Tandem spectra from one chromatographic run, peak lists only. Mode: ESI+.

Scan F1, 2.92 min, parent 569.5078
566.369,96
542.715,90
511.511,96
470.092,90
417.067,92
380.004,100
334.120,94
261.296,96
255.087,92
229.018,98

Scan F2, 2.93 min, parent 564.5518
548.335,44
547.331,100
531.625,23
496.597,23
472.572,28
397.256,25
231.143,26
203.071,22
152.981,24
115.094,23

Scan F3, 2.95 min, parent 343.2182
341.191,43
335.139,35
325.089,57
207.005,33
199.056,33
194.072,36
181.048,100
128.974,33
105.036,34
95.049,40

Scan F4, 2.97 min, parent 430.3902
414.244,41
377.120,40
375.267,41
331.721,44
268.184,43
245.142,40
216.126,100
194.987,48
156.068,45
147.116,42

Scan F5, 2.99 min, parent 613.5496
611.407,89
452.031,84
437.239,84
418.877,82
404.058,82
364.189,100
229.006,87
227.101,98
225.115,80
193.089,89

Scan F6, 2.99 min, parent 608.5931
593.364,31
592.371,34
591.355,100
379.170,28
315.053,25
307.935,24
281.142,25
229.048,24
177.112,24
133.086,37

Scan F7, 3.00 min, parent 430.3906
377.460,48
352.103,48
217.133,46
216.126,79
181.057,58
179.119,55
123.120,48
115.040,100
111.099,51
106.996,50

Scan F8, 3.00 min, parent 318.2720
307.168,60
307.084,67
285.099,81
284.082,71
272.121,76
256.895,67
249.029,75
219.081,57
181.047,100
166.081,58

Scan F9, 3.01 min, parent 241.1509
239.144,63
216.038,43
209.085,38
204.081,40
185.117,38
181.047,100
180.929,40
178.117,37
108.094,39
89.000,39

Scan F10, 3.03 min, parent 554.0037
550.996,55
548.636,61
533.673,57
489.691,56
350.138,58
343.106,76
267.162,100
181.050,67
150.157,54
143.123,53

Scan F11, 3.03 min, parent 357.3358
355.291,28
330.265,28
284.068,27
250.151,100
163.077,37
159.070,32
150.072,36
145.052,28
143.094,31
137.085,37

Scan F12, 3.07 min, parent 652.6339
651.077,62
647.032,64
641.714,62
636.390,100
635.389,88
393.187,73
286.131,61
267.156,76
200.062,71
198.139,73

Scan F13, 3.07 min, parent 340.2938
338.170,71
337.175,72
329.689,75
285.159,75
278.094,83
275.770,100
197.071,80
186.068,80
166.096,74
160.801,74

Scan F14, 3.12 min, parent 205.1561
197.138,39
173.061,100
169.973,45
153.050,53
147.046,53
145.062,46
140.003,37
121.977,45
117.079,40
113.009,58

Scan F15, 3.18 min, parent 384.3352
381.707,29
374.212,30
373.715,49
373.214,100
285.082,31
235.095,34
225.094,28
210.115,32
172.966,27
133.095,29

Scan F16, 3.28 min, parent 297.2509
279.141,77
262.719,48
262.135,48
257.244,74
252.157,51
218.081,46
160.990,52
142.118,50
133.066,100
115.051,51

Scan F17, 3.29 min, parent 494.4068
451.798,32
315.158,100
300.102,32
298.153,54
297.149,44
296.152,37
197.088,34
181.054,34
162.978,31
107.048,34

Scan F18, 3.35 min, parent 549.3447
526.442,80
524.586,79
509.979,92
501.144,95
489.305,97
445.932,92
403.140,100
242.877,77
224.117,77
123.006,77

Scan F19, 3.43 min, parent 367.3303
349.284,71
349.189,85
307.144,80
260.946,87
251.037,71
249.190,72
216.973,100
212.970,89
177.017,80
119.892,80

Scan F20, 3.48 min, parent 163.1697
146.085,53
145.107,51
139.984,48
129.094,44
127.092,100
121.091,42
119.988,40
110.041,48
99.061,46
79.941,51

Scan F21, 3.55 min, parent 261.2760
244.182,61
243.180,100
238.064,55
223.100,46
221.987,64
206.851,55
200.100,45
167.057,55
143.104,45
135.009,53

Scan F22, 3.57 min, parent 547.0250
538.322,58
526.990,59
298.175,70
296.197,42
278.836,49
254.143,76
232.128,52
177.113,100
155.098,43
133.086,66

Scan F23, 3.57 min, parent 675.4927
471.182,27
331.151,34
327.157,34
314.092,27
313.092,100
222.123,28
181.048,43
169.047,32
151.040,68
140.048,28

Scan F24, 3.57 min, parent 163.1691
161.106,91
146.080,45
145.103,48
145.074,46
140.059,55
129.101,51
127.096,100
121.972,49
119.975,55
91.058,45

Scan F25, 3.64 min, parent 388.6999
343.113,27
328.130,25
326.100,32
317.112,100
265.170,30
199.127,30
179.080,26
176.028,25
133.085,27
102.068,26

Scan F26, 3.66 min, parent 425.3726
423.223,64
418.242,50
417.902,100
307.047,41
276.148,41
249.143,39
243.144,44
210.112,63
177.107,57
173.069,37

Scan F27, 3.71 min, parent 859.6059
804.918,25
512.035,27
509.050,22
469.330,21
465.124,24
442.156,51
441.152,100
367.123,20
236.058,24
167.073,21

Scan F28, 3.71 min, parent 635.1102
625.744,77
608.245,80
588.211,95
562.835,85
537.847,77
488.188,86
298.169,83
211.113,86
145.062,77
144.077,100

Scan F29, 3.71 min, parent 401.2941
383.145,67
362.101,100
353.087,69
325.170,89
320.120,77
315.089,67
300.100,80
283.047,89
217.087,69
190.060,67

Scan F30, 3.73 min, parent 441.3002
349.178,63
344.149,59
316.107,53
221.134,74
177.109,85
155.100,84
144.081,100
133.087,80
124.083,51
102.066,50

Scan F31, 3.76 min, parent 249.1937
238.878,84
232.067,89
225.002,98
223.813,100
219.017,80
216.100,82
211.062,89
207.069,82
201.095,93
170.023,91

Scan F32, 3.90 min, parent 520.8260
519.248,57
501.327,53
493.540,55
309.189,81
284.157,53
265.167,100
244.153,51
190.124,51
168.106,46
131.055,59

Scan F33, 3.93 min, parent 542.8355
541.001,89
535.654,90
535.327,71
527.973,77
510.011,87
439.920,82
350.196,75
298.177,100
276.160,86
188.096,78

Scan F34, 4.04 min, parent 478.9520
476.796,29
279.841,33
243.148,100
235.795,30
221.136,84
204.776,30
199.125,46
177.109,43
133.085,71
102.067,30

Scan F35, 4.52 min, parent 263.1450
261.125,100
241.048,44
202.080,47
180.077,36
180.015,41
177.025,35
172.026,48
145.070,58
144.039,50
139.911,36

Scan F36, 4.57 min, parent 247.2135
245.100,100
238.937,69
230.026,72
222.951,63
207.020,49
187.148,44
173.024,53
142.923,68
135.004,53
97.993,46

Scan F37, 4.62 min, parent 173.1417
171.114,72
159.103,84
158.006,77
156.026,75
155.145,81
140.055,86
137.965,91
132.007,100
126.967,67
108.946,77

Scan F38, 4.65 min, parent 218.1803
201.007,100
192.063,61
190.096,59
181.120,72
177.992,30
171.122,70
151.025,46
131.000,63
121.045,56

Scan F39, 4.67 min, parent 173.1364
171.065,81
157.124,67
154.972,74
134.083,67
132.004,76
131.977,63
131.105,80
130.006,100
128.108,83
114.089,74

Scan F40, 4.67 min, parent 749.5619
748.014,100
745.953,52
745.888,69
735.017,65
734.391,50
713.020,60
692.823,58
688.034,57
641.842,53
191.768,50

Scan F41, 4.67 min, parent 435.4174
433.262,100
418.243,83
418.089,77
406.254,70
312.211,81
243.144,74
211.116,71
201.984,77
173.166,67
102.070,81

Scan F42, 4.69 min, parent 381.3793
379.249,84
363.211,75
341.162,73
333.242,80
293.206,86
278.183,77
274.026,93
218.114,86
202.126,100
179.037,73

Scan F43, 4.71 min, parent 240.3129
221.110,71
221.042,57
219.091,57
212.936,80
209.095,80
183.934,69
147.080,60
137.058,78
106.007,100
105.006,68

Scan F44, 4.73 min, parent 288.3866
286.296,100
271.190,88
255.193,81
241.235,86
226.938,81
198.886,81
197.047,70
168.979,82
160.134,95
144.101,75

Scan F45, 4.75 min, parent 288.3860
286.297,100
274.715,59
261.162,52
241.236,59
240.234,55
215.954,56
213.151,52
194.938,54
185.156,60
136.037,57

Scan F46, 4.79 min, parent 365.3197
350.010,100
347.253,94
345.205,82
289.095,86
282.198,98
223.977,78
181.120,84
178.886,90
155.111,84
148.006,88

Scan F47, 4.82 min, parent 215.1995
213.141,82
207.075,92
195.011,78
191.925,80
181.056,100
168.974,80
154.096,75
138.063,83
133.083,97
92.901,85

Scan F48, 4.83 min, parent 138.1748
136.114,100
136.074,35
122.087,48
121.102,28
121.054,15
119.088,46
118.044,44
102.969,49

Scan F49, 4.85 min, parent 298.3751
281.266,24
280.268,100
275.253,25
205.192,27
181.163,35
177.022,32
135.115,31
127.113,26
122.951,32
116.074,33

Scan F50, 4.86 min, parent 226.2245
212.037,76
210.100,98
209.155,89
209.026,81
185.102,78
173.048,76
164.981,78
161.104,74
126.882,83
105.931,100

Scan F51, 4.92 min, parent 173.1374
171.059,83
155.108,69
154.955,48
141.829,77
130.007,65
125.135,100
125.071,73

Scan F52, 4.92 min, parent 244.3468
227.010,67
226.027,74
224.138,83
221.951,52
212.144,84
207.017,72
205.130,55
203.137,60
181.155,100
174.010,62

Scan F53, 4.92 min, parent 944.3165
869.604,81
848.020,67
823.233,60
705.428,100
634.315,67
579.865,59
479.903,61
359.019,59
249.068,63
147.083,77

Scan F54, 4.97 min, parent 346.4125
335.957,18
278.149,20
254.006,17
229.245,25
228.206,35
227.201,100
183.977,16
148.003,17
111.121,18
82.117,17

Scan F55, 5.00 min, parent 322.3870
314.269,75
313.769,100
305.251,47
304.757,76
304.091,38
296.260,43
293.220,39
292.018,38
291.244,38
237.157,38

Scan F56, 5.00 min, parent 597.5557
566.907,80
561.425,65
547.726,100
531.334,65
511.073,63
478.070,63
307.183,59
227.034,63
155.103,72
146.090,70

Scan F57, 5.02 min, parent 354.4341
337.235,100
320.965,75
310.186,77
296.020,80
289.132,73
282.967,100
206.940,80
179.147,82
175.080,80
113.059,72

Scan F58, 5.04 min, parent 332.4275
299.188,66
298.146,67
294.279,63
285.009,57
270.277,100
197.055,83
194.003,80
191.181,66
180.005,61
109.098,73

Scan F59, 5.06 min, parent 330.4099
312.288,45
294.279,100
293.216,34
260.006,38
256.827,32
230.896,33
216.057,35
211.097,36
174.998,32
138.977,32

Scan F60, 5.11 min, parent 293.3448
276.102,65
274.162,57
247.106,85
214.148,76
185.045,63
179.107,66
160.132,100
155.103,60
102.090,65
81.987,76

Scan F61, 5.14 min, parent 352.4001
350.229,59
331.302,67
314.317,56
313.293,100
260.927,67
225.024,79
205.038,67
156.061,87
135.004,73
99.081,61

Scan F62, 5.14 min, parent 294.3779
275.210,54
267.121,75
235.044,65
233.154,55
202.984,52
160.134,100
158.963,57
124.891,80
119.096,54
109.067,75

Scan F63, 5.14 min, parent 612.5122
609.350,96
466.719,100
462.131,68
437.214,90
423.200,68
379.990,88
377.891,91
249.147,77
231.099,65
135.002,67

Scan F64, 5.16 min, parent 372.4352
335.301,42
328.905,45
313.206,61
309.118,42
255.225,52
254.217,42
253.215,100
239.124,41
122.895,40
121.100,77

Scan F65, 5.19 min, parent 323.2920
303.193,37
285.278,100
282.740,42
274.956,39
257.081,38
221.098,40
203.846,42
149.114,47
121.100,39
112.991,39

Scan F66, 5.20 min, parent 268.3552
251.198,100
209.078,64
207.080,72
203.131,78
194.128,77
185.126,76
176.084,81
135.005,80
133.989,62
118.000,62

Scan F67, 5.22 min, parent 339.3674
337.238,100
337.158,44
337.100,69
301.142,44
279.159,52
270.753,54
267.118,42
255.992,52
221.753,41
163.075,48

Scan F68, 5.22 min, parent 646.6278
643.821,82
564.352,71
502.081,69
423.211,100
345.177,74
326.111,78
316.002,71
277.930,71
199.136,69
135.002,79

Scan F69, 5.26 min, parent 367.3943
365.234,11
304.959,15
268.264,100
260.217,16
258.123,12
216.065,11
189.138,14
165.129,14
135.076,12
97.083,14

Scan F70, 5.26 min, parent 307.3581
305.170,79
301.125,100
272.888,55
268.003,62
250.883,70
249.153,56
247.091,69
245.074,60
243.101,64
171.013,60

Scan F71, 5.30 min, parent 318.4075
316.326,100
301.298,77
300.285,56
287.720,40
287.133,66
282.276,99
267.108,45
245.075,43
213.067,44
169.059,45

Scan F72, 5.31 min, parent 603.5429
585.329,19
567.313,27
549.310,21
453.161,18
416.245,31
415.230,100
398.230,22
397.222,53
245.140,18
227.131,29

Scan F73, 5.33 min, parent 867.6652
864.801,30
743.392,25
653.270,25
541.292,32
455.241,23
455.190,32
454.173,32
453.169,100
451.272,27
298.339,27

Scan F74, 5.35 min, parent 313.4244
311.160,24
289.755,22
269.265,32
268.266,100
243.064,22
207.141,26
179.150,23
161.095,23
149.066,27
127.151,22

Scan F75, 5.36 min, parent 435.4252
433.265,68
415.138,64
412.782,68
369.194,76
338.742,97
305.178,86
247.082,73
235.039,86
188.157,66
129.962,100

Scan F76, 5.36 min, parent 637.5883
628.297,54
627.021,54
623.352,100
543.066,52
533.268,52
503.157,52
494.302,60
437.208,53
308.168,48
217.158,52

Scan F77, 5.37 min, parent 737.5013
567.846,69
437.200,71
343.040,91
252.968,68
180.957,100
158.965,65
146.035,75
137.060,85
133.067,79
127.111,73

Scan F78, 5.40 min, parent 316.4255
281.217,82
274.126,67
269.269,67
254.223,64
248.018,71
245.066,69
243.881,100
223.059,93
172.789,67
138.970,93

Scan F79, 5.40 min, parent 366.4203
364.218,94
324.913,80
308.196,88
267.203,80
249.147,73
248.090,71
230.042,92
228.999,82
111.081,88
107.050,100

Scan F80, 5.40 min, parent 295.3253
293.261,51
293.229,44
279.229,41
257.248,59
231.208,47
211.083,43
179.965,57
160.132,100
157.087,41
147.049,45

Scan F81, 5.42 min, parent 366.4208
317.188,72
298.924,65
296.014,78
266.206,77
265.842,87
262.138,100
260.208,97
245.992,70
231.051,63
149.912,85

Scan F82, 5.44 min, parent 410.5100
400.474,95
388.297,93
378.689,91
377.323,90
353.282,88
290.874,100
271.979,86
209.087,86
161.130,93
136.995,90

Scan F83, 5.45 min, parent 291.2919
289.288,73
280.067,88
273.214,76
270.996,95
249.138,88
239.134,76
160.135,100
156.888,78
144.101,90
140.106,73

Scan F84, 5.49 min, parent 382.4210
380.166,75
332.046,58
322.280,100
297.965,59
233.067,61
227.923,68
195.098,56
176.021,73
154.095,68
132.098,70

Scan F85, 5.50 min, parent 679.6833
677.360,73
676.734,72
661.335,72
607.037,69
382.205,73
365.252,67
211.141,100
209.153,73
177.113,78
108.882,97

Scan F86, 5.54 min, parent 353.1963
337.221,33
334.687,35
331.309,100
314.307,46
267.151,34
243.024,34
219.089,34
149.102,35
125.136,83
101.044,43

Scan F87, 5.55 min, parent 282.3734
267.060,61
265.262,56
265.016,52
252.269,35
244.870,89
225.153,76
203.174,70
160.006,26
155.141,67
153.133,100

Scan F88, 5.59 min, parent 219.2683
217.103,100
212.136,18
196.121,37
186.078,26
182.150,17
180.930,25
177.140,24
149.005,21
130.999,29
123.024,32

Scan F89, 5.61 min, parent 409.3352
407.235,73
353.279,82
351.990,88
343.040,73
339.142,78
280.161,100
255.146,92
251.070,75
131.001,80
113.964,88

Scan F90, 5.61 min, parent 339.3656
337.287,38
337.105,61
337.073,100
311.172,36
301.067,45
251.972,45
185.988,45
134.917,34
133.083,34
125.031,47

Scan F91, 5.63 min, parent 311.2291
309.131,94
296.294,73
279.226,75
277.228,63
265.161,92
258.866,77
221.185,100
183.083,73
142.942,73
139.113,92

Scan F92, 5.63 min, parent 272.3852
270.253,53
254.284,100
217.191,62
213.175,47
193.198,85
191.091,51
171.047,71
160.989,96
160.129,42
135.118,73

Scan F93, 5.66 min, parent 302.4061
284.293,100
283.173,32
279.086,35
239.193,30
207.173,27
199.063,32
183.172,27
171.031,29
132.969,34
113.059,27

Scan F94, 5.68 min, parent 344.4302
342.315,26
327.270,27
318.114,28
297.937,29
282.283,27
276.317,26
255.230,100
233.875,31
212.061,34
196.043,26

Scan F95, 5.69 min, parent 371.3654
371.361,68
369.373,63
369.293,63
369.248,77
369.152,63
282.152,66
278.970,76
169.067,65
133.088,69
95.087,100

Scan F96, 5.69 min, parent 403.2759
401.259,46
395.081,46
359.178,100
358.236,53
296.305,41
282.268,50
276.188,38
269.210,40
259.093,47
135.004,43

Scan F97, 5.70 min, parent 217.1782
215.082,54
214.982,62
194.967,75
184.037,100
146.991,57
136.937,74
108.957,46

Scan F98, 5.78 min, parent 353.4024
332.300,71
331.300,100
313.176,73
310.015,67
308.976,71
273.925,64
271.121,67
226.951,67
193.016,67
111.111,83

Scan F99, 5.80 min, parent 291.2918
289.208,87
273.213,64
235.176,77
233.043,91
221.156,98
160.133,85
158.114,75
157.964,100
148.125,83
133.072,85

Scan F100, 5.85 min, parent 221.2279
219.104,23
208.079,35
191.934,25
182.973,13
177.137,33
172.965,27
166.090,39
165.088,100
141.958,53
113.964,40

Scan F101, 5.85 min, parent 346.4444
329.279,100
311.334,49
301.133,42
270.836,43
257.026,51
229.979,39
220.952,41
130.062,46
121.101,51
88.031,42

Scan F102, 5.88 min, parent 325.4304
307.146,65
304.936,60
287.164,69
285.285,97
267.273,86
264.155,66
241.105,100
235.225,62
165.965,80
165.161,57

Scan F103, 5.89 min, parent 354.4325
332.303,35
331.298,100
313.291,28
267.252,17
266.937,16
240.201,19
236.946,18
154.058,16
137.056,16
129.077,20

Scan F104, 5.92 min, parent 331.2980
314.283,86
313.180,90
307.223,90
295.279,73
289.157,81
272.879,100
179.145,88
129.075,75
123.119,86
113.947,73

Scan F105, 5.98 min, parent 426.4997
424.203,45
419.357,37
344.897,37
335.175,34
308.270,100
307.265,32
290.037,31
288.914,33
238.745,35
95.085,33

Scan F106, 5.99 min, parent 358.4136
356.717,94
338.161,83
333.309,100
299.272,85
298.278,75
273.142,85
269.247,79
258.140,85
218.180,77
146.103,90

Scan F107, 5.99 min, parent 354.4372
332.310,19
331.301,100
331.198,17
314.294,21
313.291,49
313.185,23
224.077,15
195.098,15
97.051,14
95.031,13

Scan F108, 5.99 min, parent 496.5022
460.757,73
453.199,79
453.102,73
438.729,73
428.253,79
405.163,75
218.910,73
126.965,85
124.998,100
105.065,81

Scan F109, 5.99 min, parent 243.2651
226.178,81
223.172,79
208.016,53
203.992,56
167.081,79
162.964,100
149.132,68
123.088,76
111.125,71
109.105,60

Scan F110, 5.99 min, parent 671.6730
664.119,66
651.311,66
647.114,82
551.263,62
518.922,63
507.237,62
500.075,100
486.483,86
452.843,74
356.263,75

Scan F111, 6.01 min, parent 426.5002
368.916,74
325.653,86
322.301,72
308.266,79
307.261,72
296.049,86
243.145,100
237.185,88
164.104,89
131.090,77

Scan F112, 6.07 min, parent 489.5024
487.291,90
472.135,88
471.340,79
355.164,83
336.043,86
317.962,100
269.992,91
225.186,74
205.091,98
119.086,86

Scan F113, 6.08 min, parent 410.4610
384.991,90
365.271,85
359.276,98
353.272,100
340.106,81
311.200,85
283.816,96
230.782,81
205.010,92
132.099,94

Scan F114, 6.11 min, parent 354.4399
338.348,13
332.307,31
331.302,100
329.152,15
318.164,13
313.295,19
296.293,12
295.286,23
265.214,13
131.003,13

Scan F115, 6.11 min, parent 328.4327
326.914,28
311.207,30
310.348,28
310.309,100
310.187,29
280.304,31
267.288,34
248.000,28
135.009,31
97.100,27

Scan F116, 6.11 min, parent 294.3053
279.229,41
222.127,42
221.120,65
219.101,38
203.109,43
160.133,100
158.971,32
149.132,39
137.056,41
116.130,43

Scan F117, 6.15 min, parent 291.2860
273.218,52
256.085,55
214.986,33
203.141,74
166.106,37
164.979,49
160.134,100
153.012,34
139.036,49

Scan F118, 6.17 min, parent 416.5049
414.358,100
377.200,27
345.163,28
323.960,27
317.036,45
307.153,34
295.261,50
281.250,72
255.137,34
232.936,31

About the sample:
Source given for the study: Homo sapiens
MS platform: maXis
Study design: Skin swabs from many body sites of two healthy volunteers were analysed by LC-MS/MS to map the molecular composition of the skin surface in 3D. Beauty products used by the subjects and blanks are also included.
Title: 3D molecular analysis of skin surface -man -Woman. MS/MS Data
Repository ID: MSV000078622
